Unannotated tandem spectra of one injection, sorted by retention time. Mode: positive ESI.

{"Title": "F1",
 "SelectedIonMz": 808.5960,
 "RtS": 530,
 "ms2": [[184.0736,1.00],[185.0749,0.06],[511.2096,0.03],[650.4376,0.03],[651.4471,0.02],[690.4706,0.27],[691.4705,0.10],[754.5228,0.03],[772.5426,0.16],[772.5709,0.06],[773.5480,0.06],[790.5541,0.30],[791.5618,0.18],[792.5558,0.03],[794.5323,0.07]]}

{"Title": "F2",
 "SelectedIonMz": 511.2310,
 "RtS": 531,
 "ms2": [[155.0124,0.09],[339.2888,1.00],[340.2912,0.28],[371.1676,0.12]]}

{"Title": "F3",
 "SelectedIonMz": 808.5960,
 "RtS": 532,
 "ms2": [[184.0741,1.00],[185.0775,0.06],[511.2081,0.04],[650.4377,0.12],[651.4429,0.06],[690.4695,0.19],[691.4714,0.09],[692.4677,0.02],[754.5382,0.03],[772.5479,0.18],[773.5477,0.08],[790.5579,0.35],[791.5595,0.18],[792.5587,0.03],[794.5328,0.14]]}

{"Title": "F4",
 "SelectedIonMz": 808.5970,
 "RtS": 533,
 "ms2": [[184.0742,1.00],[185.0777,0.05],[650.4409,0.17],[651.4371,0.05],[690.4696,0.19],[691.4704,0.09],[692.4705,0.02],[754.5374,0.03],[772.5463,0.18],[773.5506,0.10],[790.5593,0.39],[791.5637,0.17],[792.5717,0.05],[794.5312,0.12]]}

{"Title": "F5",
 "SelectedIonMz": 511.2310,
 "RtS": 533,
 "ms2": [[155.0129,0.10],[265.2516,0.04],[291.1889,0.02],[339.2901,1.00],[340.2920,0.23],[341.3000,0.04],[371.1622,0.07],[372.1704,0.04],[475.2850,0.12],[476.2806,0.04],[494.3776,0.03],[495.3527,0.05]]}

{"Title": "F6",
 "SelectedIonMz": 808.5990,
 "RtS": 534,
 "ms2": [[184.0745,1.00],[185.0775,0.04],[650.4406,0.21],[651.4430,0.08],[690.4702,0.16],[691.4699,0.07],[692.4808,0.02],[754.5377,0.05],[772.5477,0.14],[773.5524,0.08],[774.5546,0.03],[790.5590,0.29],[791.5621,0.16],[792.5635,0.04],[794.5315,0.10]]}

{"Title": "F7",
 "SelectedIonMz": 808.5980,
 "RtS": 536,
 "ms2": [[184.0738,1.00],[185.0773,0.07],[650.4415,0.29],[651.4413,0.11],[690.4437,0.03],[690.4730,0.09],[691.4680,0.05],[754.5297,0.05],[772.5467,0.14],[773.5616,0.06],[790.5569,0.34],[791.5618,0.17],[792.5469,0.04],[792.5861,0.02],[794.5273,0.16]]}

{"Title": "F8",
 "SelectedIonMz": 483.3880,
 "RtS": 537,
 "ms2": [[69.0699,0.03],[71.0852,0.03],[81.0705,0.03],[83.0855,0.08],[89.0611,0.03],[95.0857,0.08],[97.1007,0.17],[109.1016,0.06],[123.1201,0.02],[125.0970,0.37],[143.1044,0.08],[153.0926,0.08],[171.1027,1.00],[172.1050,0.09],[221.2264,0.03],[227.1294,0.28],[228.1317,0.04],[239.2337,0.16],[240.2386,0.03],[245.1400,0.03],[313.2790,0.03],[441.2975,0.18],[442.3006,0.20],[443.1959,0.03],[443.2314,0.02],[443.3089,0.05],[445.3009,0.03],[471.3053,0.03]]}

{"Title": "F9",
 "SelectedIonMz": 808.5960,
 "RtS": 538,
 "ms2": [[184.0743,1.00],[185.0772,0.06],[650.4381,0.29],[651.4404,0.11],[690.4729,0.05],[754.5269,0.05],[754.5560,0.02],[755.5441,0.02],[772.5490,0.13],[773.5502,0.03],[790.5582,0.30],[791.5602,0.13],[792.5137,0.02],[792.5661,0.05],[794.5311,0.14]]}

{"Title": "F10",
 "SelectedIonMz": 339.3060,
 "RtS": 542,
 "ms2": [[57.0694,0.14],[69.0723,0.39],[71.0862,0.19],[79.0533,0.20],[81.0707,0.23],[83.0867,0.60],[95.0852,0.57],[97.1029,0.46],[107.0854,0.25],[109.1023,0.31],[111.1178,0.37],[121.1021,0.30],[135.1212,0.19],[142.9492,0.17],[149.1351,0.24],[161.1317,0.14],[193.1278,0.15],[237.0516,0.14],[240.2329,1.00],[247.2441,0.17],[256.2608,0.19],[265.2550,0.25],[285.2810,0.14],[296.2969,0.20],[298.2693,0.18],[298.3060,0.17],[301.0742,0.16],[321.3217,0.22]]}

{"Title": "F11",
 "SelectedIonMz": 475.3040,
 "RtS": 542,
 "ms2": [[83.0855,0.02],[95.0875,0.02],[108.0944,0.02],[135.1185,0.02],[137.0027,0.07],[142.9489,0.03],[151.1448,0.03],[155.0106,0.10],[191.1805,0.04],[193.0247,0.05],[211.0361,0.07],[339.2899,0.16],[340.2878,0.04],[362.1812,0.02],[436.2464,0.03],[439.3015,0.03],[457.3294,0.03],[475.2983,1.00]]}

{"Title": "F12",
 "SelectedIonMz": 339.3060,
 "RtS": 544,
 "ms2": [[69.0703,0.16],[71.0855,0.17],[81.0686,0.47],[83.0846,0.74],[85.1029,0.19],[95.0862,0.71],[97.1027,0.45],[107.0858,0.23],[109.1002,0.23],[111.1093,0.21],[111.1227,0.40],[121.1013,0.46],[123.1178,0.18],[125.0953,0.15],[135.1184,0.28],[142.9478,0.27],[149.1316,0.22],[187.1059,0.23],[209.1932,0.15],[240.2289,1.00],[256.2632,0.43],[263.2485,0.15],[265.2498,0.41],[280.2639,0.23],[296.2925,0.44],[296.3282,0.16],[298.2763,0.24],[301.0767,0.36]]}

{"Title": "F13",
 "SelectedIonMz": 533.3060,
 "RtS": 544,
 "ms2": [[176.9932,0.35],[195.0033,1.00],[269.0389,0.13],[281.1784,0.04],[339.2902,0.66],[340.2924,0.08],[379.2838,0.18],[380.2827,0.05],[441.2385,0.41],[442.2381,0.14],[459.2388,0.07],[459.2580,0.07],[515.2738,0.50],[516.2776,0.05]]}

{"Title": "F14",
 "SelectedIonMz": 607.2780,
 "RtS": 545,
 "ms2": [[221.0819,0.23],[275.0448,0.08],[281.0508,0.18],[353.3449,0.08],[355.0710,1.00],[356.0671,0.24],[371.1059,0.08],[371.1615,0.20],[437.2883,0.12],[514.8931,0.07],[547.2319,0.15],[548.2382,0.09],[579.2543,0.15],[580.2739,0.10],[590.4913,0.09],[596.2149,0.07]]}

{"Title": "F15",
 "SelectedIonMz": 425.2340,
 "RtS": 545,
 "ms2": [[83.0859,0.17],[95.0872,0.17],[109.1019,0.09],[111.0478,0.12],[123.1172,0.10],[129.0559,0.22],[149.1272,0.10],[151.1497,0.10],[184.0695,0.10],[186.1328,0.17],[191.1709,0.12],[271.1678,0.16],[271.2075,0.10],[273.0269,0.58],[281.1357,0.24],[285.1855,0.17],[324.3253,0.18],[343.1391,0.15],[365.1963,1.00],[366.1951,0.36],[369.1662,0.13],[385.1782,0.80],[385.2068,0.09],[386.1895,0.09],[387.1737,0.12],[407.3351,0.17],[409.3458,0.30],[410.3515,0.10]]}

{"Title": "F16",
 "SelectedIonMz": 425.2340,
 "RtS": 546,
 "ms2": [[83.0883,0.16],[97.0988,0.13],[111.0433,0.06],[121.1079,0.07],[137.1312,0.10],[171.1181,0.09],[195.7980,0.10],[271.1702,0.08],[271.2079,0.11],[273.0277,0.06],[281.1309,0.14],[285.2180,0.06],[317.1403,0.07],[335.9105,0.06],[343.1361,0.17],[357.1360,0.07],[365.1938,0.84],[366.1920,0.09],[366.2131,0.07],[369.1399,0.07],[381.3113,0.07],[385.1767,1.00],[386.1825,0.20],[387.1859,0.12],[393.3463,0.08],[407.3235,0.13],[409.3454,0.32],[410.2862,0.09]]}

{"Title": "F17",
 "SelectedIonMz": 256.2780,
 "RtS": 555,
 "ms2": [[71.0873,0.18],[88.0761,1.00],[102.0942,0.51],[136.9316,0.14]]}

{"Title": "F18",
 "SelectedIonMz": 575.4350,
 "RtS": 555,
 "ms2": [[71.0858,0.39],[83.0854,0.59],[95.0854,0.38],[135.1185,0.31],[237.2377,0.30],[239.2395,0.36],[263.2368,0.38],[382.8693,0.30],[533.4540,1.00],[536.5764,0.65],[537.3549,0.29],[537.5910,0.42]]}

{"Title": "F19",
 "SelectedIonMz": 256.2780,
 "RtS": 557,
 "ms2": [[58.0653,0.19],[88.0790,1.00],[102.0908,0.64],[113.1025,0.21],[136.9311,0.50],[172.1710,0.34]]}

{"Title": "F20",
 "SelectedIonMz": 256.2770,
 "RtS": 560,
 "ms2": [[83.0865,0.26],[88.0783,0.64],[102.0924,0.62],[107.0892,0.24],[109.1013,0.46],[111.1236,0.28],[116.1051,1.00],[119.0863,0.39],[127.0598,0.25],[135.1207,0.45],[136.9308,0.95],[137.0286,0.41],[139.1079,0.34],[139.1191,0.26],[153.0886,0.29],[154.9423,0.28],[162.1307,0.38],[184.0785,0.27],[185.1239,0.23],[237.1810,0.27],[240.2724,0.49],[241.1547,0.24],[244.2506,0.29]]}

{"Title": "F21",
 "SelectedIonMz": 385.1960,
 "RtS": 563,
 "ms2": [[105.0722,0.30],[109.0997,0.22],[111.0463,0.24],[129.0541,0.19],[133.1017,0.46],[135.1178,0.20],[141.0905,0.19],[164.9315,0.16],[175.1602,0.25],[271.2352,0.22],[281.0457,0.21],[285.1474,0.19],[297.2797,0.25],[324.3273,1.00],[344.1237,0.18],[347.2283,0.42],[348.2345,0.17],[366.3371,0.17],[367.2807,0.21],[367.3385,0.33],[368.3909,0.17]]}

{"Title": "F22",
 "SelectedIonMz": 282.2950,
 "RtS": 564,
 "ms2": [[69.0703,0.26],[81.0706,0.22],[83.0861,0.52],[95.0866,0.33],[97.0653,0.15],[97.1018,0.56],[100.0761,0.26],[109.1021,0.25],[111.0812,0.20],[111.1172,0.39],[114.0915,0.32],[121.1021,0.26],[123.1178,0.17],[125.0964,0.22],[125.1328,0.15],[128.1082,0.29],[135.1176,0.41],[139.1120,0.17],[142.1229,0.20],[149.1328,0.34],[153.1287,0.15],[156.1396,0.17],[163.1482,0.22],[177.1640,0.17],[247.2419,1.00],[248.2457,0.22],[265.2532,0.97],[266.2562,0.22]]}

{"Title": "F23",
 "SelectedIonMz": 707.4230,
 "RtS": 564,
 "ms2": [[706.5149,0.01],[707.3954,1.00],[707.4899,0.06],[707.6196,0.01]]}

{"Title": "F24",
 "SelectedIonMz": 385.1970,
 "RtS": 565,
 "ms2": [[95.0884,0.35],[101.0607,0.43],[105.0727,0.62],[107.0799,0.27],[147.1167,0.27],[149.0201,0.44],[163.1514,0.44],[191.1760,0.29],[241.1915,0.29],[322.3046,0.45],[324.3218,1.00],[324.3356,0.60],[325.3250,0.25],[338.3465,0.33],[343.1250,0.57],[348.3286,0.49],[368.3845,0.36]]}

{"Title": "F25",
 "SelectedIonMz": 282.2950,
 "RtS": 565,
 "ms2": [[69.0700,0.22],[81.0704,0.21],[83.0861,0.45],[95.0862,0.31],[97.0656,0.14],[97.1020,0.56],[100.0765,0.21],[107.0861,0.13],[109.1019,0.23],[111.0810,0.17],[111.1177,0.36],[114.0917,0.33],[121.1016,0.27],[123.1174,0.16],[125.0964,0.17],[125.1334,0.14],[128.1077,0.26],[135.1174,0.41],[139.1125,0.15],[142.1239,0.16],[149.1335,0.34],[156.1397,0.14],[163.1489,0.22],[177.1644,0.16],[247.2426,1.00],[248.2466,0.22],[265.2528,0.90],[266.2564,0.19]]}

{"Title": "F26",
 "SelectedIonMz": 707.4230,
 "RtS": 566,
 "ms2": [[707.3217,0.01],[707.3970,1.00],[707.4811,0.04]]}

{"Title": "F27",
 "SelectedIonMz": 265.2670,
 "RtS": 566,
 "ms2": [[67.0553,0.21],[69.0695,0.45],[81.0703,0.65],[83.0855,0.52],[95.0856,0.61],[97.1021,0.76],[98.1061,0.10],[107.0861,0.19],[109.1025,0.52],[110.1040,0.10],[111.1172,0.56],[121.1022,0.61],[123.1161,0.45],[125.1003,0.10],[135.1191,0.55],[136.1226,0.11],[137.1261,0.10],[137.1380,0.18],[149.1321,0.32],[151.1490,0.22],[163.1469,0.26],[165.1649,0.13],[191.1767,0.11],[205.1933,0.14],[223.9761,0.21],[228.2355,0.12],[247.2422,1.00],[248.2442,0.20]]}

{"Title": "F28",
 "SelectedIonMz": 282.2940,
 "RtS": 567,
 "ms2": [[69.0703,0.23],[71.0862,0.12],[81.0705,0.18],[83.0862,0.47],[95.0861,0.31],[97.0657,0.14],[97.1018,0.53],[100.0761,0.21],[107.0865,0.15],[109.1016,0.21],[111.0812,0.19],[111.1177,0.33],[114.0923,0.35],[121.1013,0.26],[123.1180,0.13],[125.0967,0.21],[128.1068,0.23],[135.1169,0.34],[139.1128,0.19],[142.1229,0.15],[149.1329,0.30],[153.1276,0.13],[163.1481,0.17],[177.1652,0.14],[247.2423,1.00],[248.2448,0.19],[265.2525,0.83],[266.2572,0.14]]}

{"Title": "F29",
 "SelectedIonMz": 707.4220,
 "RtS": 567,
 "ms2": [[706.5099,0.02],[707.3965,1.00],[707.4933,0.05],[707.6204,0.01]]}

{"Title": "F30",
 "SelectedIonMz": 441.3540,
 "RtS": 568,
 "ms2": [[69.0712,0.05],[73.0482,0.05],[81.0708,0.05],[83.0851,0.25],[95.0847,0.05],[97.1017,0.07],[111.0472,0.05],[147.0668,0.08],[175.1485,0.05],[177.1662,0.07],[193.1593,0.05],[207.1722,0.11],[235.1694,0.06],[249.1706,0.06],[273.1876,0.06],[275.1655,0.20],[285.1870,0.26],[286.1879,0.06],[287.1996,0.10],[301.1809,0.46],[302.1823,0.13],[303.1966,0.11],[315.2306,0.18],[341.0191,1.00],[401.1513,0.08],[423.3264,0.13],[425.3409,0.08],[429.0875,0.21]]}

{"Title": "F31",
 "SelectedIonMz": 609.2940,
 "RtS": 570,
 "ms2": [[221.0865,0.21],[281.0504,0.19],[355.0722,0.85],[356.0709,0.33],[357.0653,0.19],[531.2419,0.16],[549.2468,0.17],[550.2433,0.10],[550.2729,0.08],[559.2393,0.18],[563.2614,0.09],[577.2454,0.15],[591.2603,1.00],[592.2619,0.46]]}

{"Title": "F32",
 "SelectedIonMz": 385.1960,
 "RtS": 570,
 "ms2": [[105.0691,0.30],[109.1013,0.18],[119.0563,0.20],[171.1077,0.19],[283.2587,0.18],[324.3249,1.00],[326.9634,0.18],[343.0241,0.61],[343.1284,0.20],[366.3327,0.38],[368.3937,0.53],[370.1108,0.18]]}

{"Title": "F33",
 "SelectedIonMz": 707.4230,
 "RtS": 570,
 "ms2": [[171.1017,1.00],[453.1422,0.62]]}

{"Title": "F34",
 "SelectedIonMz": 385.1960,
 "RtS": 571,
 "ms2": [[105.0718,0.51],[106.0027,0.32],[149.0287,0.36],[171.1176,0.45],[238.2503,0.34],[262.0805,0.52],[297.2575,0.33],[297.2887,0.34],[324.3324,1.00],[325.3274,0.65],[344.0200,0.34],[368.3900,0.51]]}

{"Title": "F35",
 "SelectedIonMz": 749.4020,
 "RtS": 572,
 "ms2": [[285.1301,0.04],[385.1785,0.02],[493.1334,0.03],[511.1446,0.06],[523.3614,1.00],[524.3643,0.33],[525.3678,0.07],[576.5045,0.02],[577.5145,0.03],[579.2830,0.10],[580.2817,0.03],[731.3655,0.12],[732.3723,0.03]]}

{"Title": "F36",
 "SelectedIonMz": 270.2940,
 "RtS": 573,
 "ms2": [[71.0860,0.13],[158.1548,1.00],[159.1575,0.10],[159.1674,0.03],[228.2332,0.03],[255.2310,0.04]]}

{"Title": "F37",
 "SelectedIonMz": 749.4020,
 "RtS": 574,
 "ms2": [[285.1295,0.02],[353.2662,0.03],[493.1333,0.02],[505.3456,0.03],[511.1472,0.06],[523.3610,1.00],[524.3633,0.30],[525.3691,0.07],[579.2824,0.11],[580.2858,0.03],[731.3631,0.11],[732.3743,0.03]]}

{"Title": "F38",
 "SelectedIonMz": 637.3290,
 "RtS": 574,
 "ms2": [[393.0867,0.02],[525.1804,0.12],[526.1830,0.03],[581.2433,1.00],[582.2463,0.33],[583.2505,0.07]]}

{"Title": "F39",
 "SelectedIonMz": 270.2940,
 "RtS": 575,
 "ms2": [[57.0691,0.03],[71.0856,0.16],[158.1547,1.00],[159.1569,0.09]]}

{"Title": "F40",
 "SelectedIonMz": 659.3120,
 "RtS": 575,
 "ms2": [[142.9481,0.65],[257.2429,0.39],[291.2306,0.36],[333.1577,0.34],[385.1687,1.00],[385.1868,0.92],[481.2628,0.41],[499.4162,0.52],[561.3759,0.68],[575.2546,0.51],[578.2063,0.34],[607.4037,0.37]]}

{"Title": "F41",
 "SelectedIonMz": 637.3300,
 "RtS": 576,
 "ms2": [[525.1803,0.13],[526.1833,0.04],[581.2429,1.00],[581.3137,0.03],[582.2458,0.31],[583.2482,0.06]]}

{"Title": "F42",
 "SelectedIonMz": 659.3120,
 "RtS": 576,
 "ms2": [[236.0971,0.39],[283.2642,0.51],[311.2965,0.33],[385.1750,0.31],[385.1901,0.33],[403.2340,0.44],[540.3061,0.30],[551.3271,0.42],[561.3882,0.32],[607.3651,0.61],[607.4012,1.00],[615.4047,0.28],[619.3926,0.77],[624.3523,0.45],[642.4448,0.35],[643.3225,0.31],[643.4540,0.34]]}

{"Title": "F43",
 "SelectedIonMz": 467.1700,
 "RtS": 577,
 "ms2": [[171.1020,0.04],[365.1913,0.03],[385.1782,1.00],[386.1819,0.22],[387.1809,0.11],[425.2121,0.14],[426.2171,0.06],[427.2450,0.04],[429.3008,0.04]]}

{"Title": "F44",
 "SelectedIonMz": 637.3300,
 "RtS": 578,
 "ms2": [[393.0872,0.02],[525.1799,0.13],[526.1865,0.04],[559.2370,0.04],[581.2426,1.00],[582.2454,0.31],[583.2480,0.06],[619.2544,0.09],[620.2623,0.04]]}

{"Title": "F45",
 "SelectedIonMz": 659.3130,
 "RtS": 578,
 "ms2": [[133.0880,0.31],[195.0057,0.31],[311.2906,0.35],[385.1808,0.50],[393.2902,0.62],[517.2180,0.30],[551.3261,0.58],[575.2633,0.31],[577.2393,0.57],[607.3886,0.79],[610.6945,0.32],[619.3973,1.00],[620.3947,0.35],[621.4003,0.35],[641.4724,0.40]]}

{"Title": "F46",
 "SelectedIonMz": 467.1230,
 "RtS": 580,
 "ms2": [[385.1784,1.00],[386.1810,0.22],[425.2125,0.14],[425.3232,0.08]]}

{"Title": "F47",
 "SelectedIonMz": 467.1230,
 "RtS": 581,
 "ms2": [[385.1784,1.00],[386.1826,0.18],[425.2134,0.13],[429.2556,0.10]]}

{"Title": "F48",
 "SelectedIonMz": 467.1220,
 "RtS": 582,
 "ms2": [[385.1788,1.00],[386.1833,0.21],[425.2157,0.12],[427.2471,0.13],[429.2592,0.17]]}

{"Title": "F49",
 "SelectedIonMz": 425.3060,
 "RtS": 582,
 "ms2": [[301.1427,0.07],[315.1218,0.14],[316.1236,0.03],[317.1383,0.03],[341.0199,0.08],[343.1307,0.03],[365.1934,0.14],[366.1988,0.03],[385.1786,1.00],[386.1816,0.18],[387.1833,0.07]]}

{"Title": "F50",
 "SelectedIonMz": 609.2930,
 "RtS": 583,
 "ms2": [[89.0607,0.10],[133.0867,0.14],[177.1129,0.07],[221.0859,0.15],[222.0893,0.05],[281.0512,0.15],[283.2660,0.09],[285.2813,0.04],[355.0693,1.00],[356.0709,0.27],[357.0698,0.17],[371.1044,0.04],[400.9850,0.05],[415.0376,0.04],[513.1015,0.04],[531.2421,0.09],[549.2540,0.05],[591.2585,0.42],[592.2626,0.29]]}

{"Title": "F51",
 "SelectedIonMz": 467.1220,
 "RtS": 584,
 "ms2": [[385.1795,1.00],[386.1816,0.29],[425.2150,0.14]]}

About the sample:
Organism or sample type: Camellia sinensis
Sample: material: green tea
Project: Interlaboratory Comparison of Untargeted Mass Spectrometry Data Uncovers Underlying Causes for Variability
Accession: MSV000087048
